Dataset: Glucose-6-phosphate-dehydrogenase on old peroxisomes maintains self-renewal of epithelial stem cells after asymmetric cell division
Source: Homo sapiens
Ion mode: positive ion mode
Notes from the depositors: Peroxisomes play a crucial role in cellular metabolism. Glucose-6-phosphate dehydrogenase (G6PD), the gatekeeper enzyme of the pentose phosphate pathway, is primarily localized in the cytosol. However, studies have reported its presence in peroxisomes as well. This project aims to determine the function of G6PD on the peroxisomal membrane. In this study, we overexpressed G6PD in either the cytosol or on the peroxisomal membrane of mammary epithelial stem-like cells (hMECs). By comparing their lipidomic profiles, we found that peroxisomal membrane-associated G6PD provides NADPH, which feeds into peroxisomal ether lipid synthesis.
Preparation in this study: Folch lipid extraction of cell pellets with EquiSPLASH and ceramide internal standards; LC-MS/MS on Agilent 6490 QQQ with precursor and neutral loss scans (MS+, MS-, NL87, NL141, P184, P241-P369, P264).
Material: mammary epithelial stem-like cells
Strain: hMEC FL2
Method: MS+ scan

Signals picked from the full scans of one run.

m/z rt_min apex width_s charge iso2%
548.400 8.78 3.4e3 30 - -
688.400 9.93 1.4e4 14 - -
705.400 10.14 1.9e4 14 - -
610.100 12.68 3.5e4 16 - -
680.400 12.81 3.5e5 14 - -
664.400 12.88 2.8e4 12 - -
702.400 13.26 2.5e5 12 - -
680.400 15.70 7.0e3 37 - -
647.400 16.51 1.7e5 10 - -
832.200 16.85 9.0e3 10 - -
815.700 17.05 5.1e4 12 1 -
814.700 17.05 5.9e3 18 - -
842.700 17.22 3.9e3 10 - -
680.400 17.80 4.9e3 24 - -
663.400 17.80 3.1e3 14 - -
813.700 18.00 3.1e3 12 - -
680.400 18.78 5.0e3 47 - -
760.400 19.12 2.1e3 18 - -
430.400 19.19 1.5e3 14 - -
982.200 19.53 3.3e3 14 - -
430.400 19.87 1.9e3 22 - -
872.700 19.97 1.5e3 14 - -
681.400 20.37 4.5e3 47 - -
408.200 20.44 2.3e3 26 - -
881.700 20.54 3.3e4 8 - -
766.700 20.61 4.8e3 8 - -
926.700 20.75 3.2e3 22 - -
900.700 20.82 3.5e3 33 - -
680.400 20.98 7.4e3 26 - -
794.700 21.05 3.3e4 12 1 -
820.700 21.12 5.3e4 12 1 -
863.800 21.12 4.8e3 8 - -
848.700 21.15 9.8e3 8 - -
834.700 21.39 2.4e4 18 1 -
828.800 21.43 1.3e5 10 - -
829.800 21.46 3.3e6 12 - -
830.700 21.46 1.4e6 12 - -
831.800 21.46 3.7e5 14 - -
822.700 21.46 7.3e4 10 1 -
871.800 21.46 6.2e4 20 - -
874.800 21.49 1.8e5 14 - -
872.800 21.49 7.8e4 14 - -
876.700 21.73 3.5e5 10 1 -
902.800 21.73 2.7e5 12 - -
850.700 21.73 2.5e5 14 - -
928.800 21.80 2.3e4 8 - -
904.800 21.97 3.0e5 12 1 -
879.800 21.97 2.8e5 6 - -
878.800 21.97 2.4e5 12 - -
930.800 21.97 8.0e4 8 - -
961.900 22.34 3.1e4 6 - -
934.800 22.34 2.8e4 10 - -
987.900 22.34 2.3e4 8 - -
960.800 22.34 2.2e4 12 - -
680.400 22.44 8.5e3 37 - -
988.900 22.51 3.1e4 14 1 -
962.900 22.54 1.3e4 18 - -
992.900 22.68 6.0e3 10 - -
990.900 22.75 1.9e4 14 - -
663.400 22.98 2.6e3 41 - -
427.200 23.09 2.1e3 18 - -
419.200 23.22 1.4e3 20 - -
680.400 23.53 7.2e3 35 - -
450.200 23.59 1.7e3 18 - -
681.400 23.66 3.7e3 20 - -
408.200 24.54 4.5e3 12 - -
663.400 24.61 3.0e3 37 - -
427.200 24.95 2.2e3 22 - -
402.200 25.15 2.1e3 39 - -
427.200 25.46 2.5e3 43 - -
430.400 25.49 2.4e3 14 - -
680.400 25.70 7.8e3 69 - -
408.200 25.87 2.6e3 41 - -
663.400 25.90 2.8e3 18 - -
553.400 25.97 2.5e3 16 - -
430.200 26.10 2.0e3 8 - -
404.100 26.75 1.2e3 18 - -
413.100 27.12 1.0e3 20 - -
450.200 27.43 1.1e3 10 - -
430.200 27.63 1.6e3 28 - -
404.900 28.14 6.4e2 14 - -
404.200 28.98 1.0e3 10 - -
409.200 29.66 7.3e2 16 - -
403.100 29.73 1.4e3 10 - -
404.100 31.02 1.0e3 26 - -
413.200 31.70 7.7e2 18 - -
